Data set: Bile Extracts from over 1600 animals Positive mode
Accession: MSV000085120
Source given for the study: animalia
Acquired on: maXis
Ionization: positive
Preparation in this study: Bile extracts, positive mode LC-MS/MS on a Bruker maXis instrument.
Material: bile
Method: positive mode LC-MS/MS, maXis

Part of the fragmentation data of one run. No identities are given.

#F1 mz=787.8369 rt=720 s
strong (>30%): 226.949
medium (5-30%): 135.006 158.964 164.000 175.956 176.061 184.073 200.946 228.957 243.941 244.949 244.976 270.975 294.947 312.043 314.993 378.903 406.944 463.193 463.229 784.492 785.485

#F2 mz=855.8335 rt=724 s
strong (>30%): 226.950
medium (5-30%): 135.004 158.965 176.062 200.953 243.944 244.971 270.972 294.890 294.942 310.938 311.926 362.924 378.920 379.910 430.895 448.928 498.880 669.458 784.424 784.475 785.500

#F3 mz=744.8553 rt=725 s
strong (>30%): 135.004 200.955 226.953 270.982
medium (5-30%): 134.984 147.123 158.966 202.982 243.945 268.942 269.983 311.322 313.274 336.844 336.923 337.929 338.961 404.903 430.865 472.878 600.512 601.512

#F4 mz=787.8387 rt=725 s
strong (>30%): 184.072 226.953 784.484
medium (5-30%): 120.966 135.003 158.965 164.009 200.953 243.945 244.974 270.973 294.933 315.007 362.920 379.920 447.907 463.226 480.245 646.491 647.506 785.441 785.485

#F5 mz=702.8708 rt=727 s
strong (>30%): 226.951
medium (5-30%): 158.963 184.074 362.928
weak (<5%): 185.078 200.953 294.934

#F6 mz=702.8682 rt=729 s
strong (>30%): 184.074 226.952
medium (5-30%): 158.966 185.077 294.946 362.931
weak (<5%): 218.923 226.890 227.952 430.919

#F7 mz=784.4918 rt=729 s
strong (>30%): 184.073 226.952 784.488
medium (5-30%): 146.986 158.960 167.979 174.954 185.992 200.952 243.938 301.213 349.204 415.215 463.222 480.246 485.198 528.240 529.260 645.497 646.498 647.499 743.459

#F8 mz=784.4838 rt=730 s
strong (>30%): 184.073 784.488
medium (5-30%): 120.964 142.950 158.962 164.008 167.979 174.956 185.990 200.949 226.950 242.939 301.215 310.921 415.219 463.211 480.241 528.242 625.507 645.490 646.487 647.479

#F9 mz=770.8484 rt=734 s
strong (>30%): 226.950
medium (5-30%): 158.963 294.935 362.924 430.910
weak (<5%): 227.955

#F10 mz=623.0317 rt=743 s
strong (>30%): 477.989 540.006 558.023 623.030
medium (5-30%): 267.946 289.937 291.935 309.955 331.959 333.957 351.954 352.935 353.960 393.963 413.977 415.968 455.985 475.991 477.924 478.979 539.889 541.019

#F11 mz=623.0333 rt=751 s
strong (>30%): 477.989 540.007 558.018 623.032
medium (5-30%): 287.944 289.945 331.950 333.950 351.956 353.952 373.964 393.969 413.978 415.974 455.989 457.978 475.993 478.989 541.007 559.022
weak (<5%): 269.938 395.965

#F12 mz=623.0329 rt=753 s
strong (>30%): 477.987 540.009 558.018 623.033
medium (5-30%): 125.991 269.938 289.943 291.939 311.946 331.959 351.961 353.955 393.965 395.968 413.975 415.972 455.988 457.981 475.993 478.987 541.008 557.955

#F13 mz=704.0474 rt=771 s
strong (>30%): 644.013
medium (5-30%): 135.006 292.926 602.001 643.911 645.006
weak (<5%): 439.121

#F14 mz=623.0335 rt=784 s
strong (>30%): 477.989 540.006 558.017 623.033
medium (5-30%): 269.935 289.941 331.955 351.959 393.972 413.975 415.973 455.987 457.981 475.991 478.990 541.013
weak (<5%): 245.938 287.945 291.937 329.954 353.954 373.966

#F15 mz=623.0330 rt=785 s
strong (>30%): 477.990 540.005 558.018 623.031
medium (5-30%): 289.945 329.954 331.953 351.962 393.971 413.976 415.974 455.985 457.982 475.994 541.011
weak (<5%): 125.990 269.940 287.949 290.924 291.938 309.950 373.965

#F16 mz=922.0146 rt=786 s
strong (>30%): 922.013
medium (5-30%): 301.112 789.981
weak (<5%): 136.013 228.019 478.294 643.991

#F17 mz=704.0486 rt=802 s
strong (>30%): 644.013 645.022
medium (5-30%): 316.143 325.838 447.101 473.003 581.995 602.010 622.042 643.792 643.918 644.944

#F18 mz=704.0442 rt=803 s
strong (>30%): 644.007
medium (5-30%): 241.900 602.017 622.032 643.905 645.002 677.985

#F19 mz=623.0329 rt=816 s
strong (>30%): 477.989 540.005 558.016 623.032
medium (5-30%): 125.993 269.939 289.942 331.950 351.960 353.951 393.969 413.974 415.973 455.989 457.984 475.995 478.983 539.891 541.009
weak (<5%): 290.922 291.940 333.951
